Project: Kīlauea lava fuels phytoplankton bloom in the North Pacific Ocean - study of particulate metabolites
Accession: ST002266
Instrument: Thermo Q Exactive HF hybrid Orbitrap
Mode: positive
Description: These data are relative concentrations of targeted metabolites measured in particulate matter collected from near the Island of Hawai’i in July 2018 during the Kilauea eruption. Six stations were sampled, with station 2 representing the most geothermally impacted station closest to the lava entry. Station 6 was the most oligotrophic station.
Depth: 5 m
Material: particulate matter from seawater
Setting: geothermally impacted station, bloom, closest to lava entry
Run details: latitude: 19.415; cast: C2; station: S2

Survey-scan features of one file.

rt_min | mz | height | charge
0.95 | 162.002 | 5.0e4 | -
0.95 | 236.823 | 4.7e4 | -
0.95 | 94.546 | 4.4e5 | -
0.95 | 168.565 | 3.1e5 | -
0.95 | 141.091 | 1.9e5 | -
0.95 | 238.094 | 1.4e5 | -
0.95 | 183.074 | 1.3e5 | -
0.95 | 221.140 | 9.2e4 | -
0.95 | 192.845 | 7.8e4 | -
0.96 | 318.166 | 6.9e4 | -
0.96 | 250.804 | 6.8e4 | -
0.96 | 233.125 | 2.5e5 | -
0.96 | 332.955 | 1.1e5 | -
0.96 | 313.911 | 1.0e5 | -
0.96 | 181.072 | 1.0e5 | -
0.96 | 244.902 | 8.5e4 | -
0.96 | 272.962 | 8.5e4 | -
0.96 | 203.998 | 8.0e4 | -
0.96 | 204.957 | 7.7e4 | -
0.96 | 222.920 | 6.9e4 | -
0.96 | 354.089 | 6.3e4 | -
0.96 | 340.794 | 6.1e4 | -
0.96 | 275.853 | 5.3e4 | -
0.96 | 185.942 | 5.2e4 | -
0.96 | 192.881 | 5.0e4 | -
0.96 | 128.107 | 5.0e4 | -
0.97 | 197.122 | 2.8e5 | -
0.97 | 237.655 | 1.7e5 | -
0.97 | 110.522 | 1.4e5 | -
0.97 | 148.073 | 1.2e5 | -
0.97 | 109.065 | 8.8e4 | -
0.97 | 215.897 | 8.2e4 | -
0.97 | 280.993 | 7.4e4 | -
0.97 | 216.940 | 6.7e4 | -
0.97 | 330.863 | 5.7e4 | -
0.97 | 203.139 | 3.7e5 | -
0.97 | 198.062 | 3.5e5 | -
0.97 | 204.063 | 1.8e5 | -
0.97 | 223.097 | 1.4e5 | -
0.97 | 250.056 | 1.4e5 | -
0.97 | 183.965 | 5.9e4 | -
0.97 | 167.068 | 5.4e4 | -
0.97 | 193.084 | 5.4e4 | -
0.97 | 338.960 | 4.3e4 | -
0.98 | 119.049 | 5.6e5 | -
0.98 | 166.072 | 5.3e5 | -
0.98 | 147.044 | 4.2e5 | -
0.98 | 91.055 | 3.5e5 | -
0.98 | 226.045 | 2.8e5 | -
0.98 | 202.034 | 1.8e5 | -
0.98 | 185.165 | 1.3e5 | -
0.98 | 266.034 | 1.2e5 | -
0.98 | 229.155 | 8.8e4 | -
0.98 | 171.043 | 8.4e4 | -
0.98 | 160.982 | 8.0e4 | -
0.98 | 193.132 | 7.4e4 | -
0.98 | 291.083 | 6.8e4 | -
0.98 | 151.075 | 6.3e4 | -
0.98 | 107.050 | 5.5e4 | -
0.98 | 114.498 | 5.5e4 | -
0.98 | 195.102 | 4.4e4 | -
0.98 | 185.117 | 4.3e4 | -
0.98 | 194.139 | 1.2e5 | -
0.98 | 121.065 | 1.1e5 | -
0.98 | 194.010 | 5.1e4 | -
0.99 | 143.068 | 3.8e5 | -
0.99 | 357.166 | 1.8e5 | -
0.99 | 316.187 | 8.5e4 | -
0.99 | 113.108 | 6.1e4 | -
0.99 | 309.939 | 5.5e4 | -
0.99 | 100.040 | 4.0e4 | -
0.99 | 261.145 | 3.0e5 | -
0.99 | 215.139 | 1.3e5 | -
0.99 | 195.121 | 6.3e4 | -
0.99 | 186.981 | 4.9e4 | -
0.99 | 208.635 | 4.7e4 | -
1.00 | 110.522 | 1.3e5 | -
1.00 | 161.597 | 1.2e5 | -
1.00 | 183.988 | 6.9e4 | -
1.00 | 196.133 | 5.4e4 | -
1.00 | 181.084 | 4.3e4 | -
1.00 | 180.575 | 8.4e4 | -
1.00 | 175.119 | 7.3e4 | -
1.00 | 186.028 | 4.8e4 | -
1.00 | 200.008 | 4.4e4 | -
1.01 | 94.546 | 3.9e5 | -
1.01 | 239.917 | 4.8e4 | -
1.01 | 194.878 | 4.1e4 | -
1.02 | 285.145 | 2.0e5 | 2
1.02 | 282.095 | 1.4e5 | -
1.02 | 186.113 | 9.5e4 | -
1.02 | 338.182 | 8.8e4 | -
1.02 | 161.032 | 6.4e4 | -
1.02 | 100.113 | 6.3e5 | -
1.02 | 221.008 | 2.3e5 | -
1.02 | 216.044 | 1.2e5 | -
1.02 | 99.014 | 1.1e5 | -
1.02 | 93.045 | 9.7e4 | -
1.02 | 180.574 | 8.2e4 | -
1.02 | 220.935 | 7.9e4 | -
1.02 | 175.079 | 5.8e4 | -
1.03 | 141.047 | 1.1e5 | -
1.03 | 336.079 | 9.7e4 | -
1.03 | 352.057 | 9.5e4 | -
1.03 | 286.176 | 7.3e4 | -
1.03 | 95.546 | 6.8e4 | -
1.03 | 257.977 | 6.5e4 | -
1.03 | 209.154 | 6.1e4 | -
1.03 | 233.960 | 6.0e4 | -
1.03 | 215.980 | 5.0e4 | -
1.03 | 183.138 | 4.1e4 | -
1.03 | 160.108 | 7.7e5 | -
1.03 | 269.101 | 6.4e5 | -
1.03 | 291.070 | 6.0e5 | 1
1.03 | 269.088 | 5.4e5 | 1
1.03 | 290.086 | 4.9e5 | 1
1.03 | 122.060 | 2.9e5 | -
1.03 | 193.974 | 9.3e4 | -
1.03 | 193.063 | 9.1e4 | -
1.03 | 141.034 | 7.8e4 | -
1.03 | 183.988 | 6.6e4 | -
1.03 | 98.097 | 5.8e4 | -
1.03 | 112.076 | 5.2e4 | -
1.03 | 170.994 | 5.1e4 | -
1.03 | 262.913 | 5.0e4 | -
1.03 | 162.015 | 4.4e4 | -
1.03 | 176.992 | 4.0e4 | -
1.04 | 187.144 | 1.3e5 | -
1.04 | 222.116 | 1.0e5 | -
1.04 | 223.652 | 6.5e4 | -
1.04 | 196.028 | 5.8e4 | -
1.04 | 180.044 | 5.7e4 | -
1.04 | 228.105 | 5.5e4 | -
1.04 | 154.980 | 4.8e4 | -
1.04 | 295.096 | 4.6e4 | -
1.04 | 167.070 | 4.0e4 | -
1.04 | 214.943 | 1.1e5 | -
1.04 | 92.523 | 8.1e4 | -
1.04 | 147.990 | 6.1e4 | -
1.04 | 332.182 | 6.0e4 | -
1.04 | 191.956 | 5.7e4 | -
1.05 | 158.118 | 1.2e5 | -
1.05 | 161.018 | 7.8e4 | -
1.05 | 123.049 | 6.0e4 | -
1.05 | 114.498 | 5.0e4 | -
1.05 | 129.053 | 4.9e4 | -
1.05 | 181.084 | 4.5e4 | -
1.05 | 144.043 | 4.4e4 | -
1.05 | 153.041 | 4.7e5 | -
1.05 | 196.046 | 1.1e5 | -
1.05 | 133.086 | 8.4e4 | -
1.05 | 140.534 | 4.3e4 | -
1.06 | 240.181 | 8.2e5 | 1
1.06 | 212.149 | 3.1e5 | -
1.06 | 187.094 | 2.1e5 | -
1.06 | 177.055 | 2.0e5 | -
1.06 | 233.079 | 1.4e5 | -
1.06 | 170.958 | 7.3e4 | -
1.06 | 255.011 | 5.5e4 | -
1.06 | 219.929 | 5.1e4 | -
1.06 | 186.185 | 4.8e4 | -
1.06 | 229.072 | 4.5e4 | -
1.06 | 167.143 | 4.2e4 | -
1.06 | 174.953 | 3.0e5 | -
1.06 | 146.154 | 2.6e5 | -
1.06 | 177.112 | 7.4e4 | -
1.06 | 110.035 | 5.9e4 | -
1.06 | 301.140 | 5.1e4 | -
1.06 | 237.072 | 4.5e4 | -
1.07 | 159.028 | 8.1e5 | -
1.07 | 182.104 | 3.2e5 | -
1.07 | 138.043 | 2.2e5 | -
1.07 | 184.047 | 1.3e5 | -
1.07 | 199.181 | 1.2e5 | -
1.07 | 190.034 | 8.5e4 | -
1.07 | 185.154 | 8.3e4 | -
1.07 | 177.013 | 5.6e4 | -
1.07 | 219.054 | 4.1e4 | -
1.07 | 231.084 | 6.0e5 | -
1.07 | 127.050 | 1.4e5 | -
1.07 | 209.102 | 1.2e5 | -
1.07 | 254.160 | 7.4e4 | -
1.07 | 214.056 | 4.8e4 | -
1.07 | 198.995 | 4.6e4 | -
1.08 | 277.126 | 4.4e5 | 1
1.08 | 135.102 | 1.0e5 | -
1.08 | 212.023 | 8.7e4 | -
1.08 | 272.170 | 8.0e4 | -
1.08 | 120.024 | 8.2e5 | -
1.08 | 181.127 | 4.8e5 | -
1.08 | 166.072 | 1.7e5 | -
1.08 | 300.202 | 4.0e4 | -
1.09 | 123.081 | 9.8e4 | -
1.09 | 144.138 | 8.1e4 | -
1.09 | 257.186 | 6.9e4 | -
1.09 | 290.171 | 6.3e4 | -
1.09 | 217.989 | 5.7e4 | -
1.10 | 306.081 | 3.4e5 | -
1.10 | 165.091 | 1.9e5 | -
1.10 | 186.039 | 1.5e5 | -
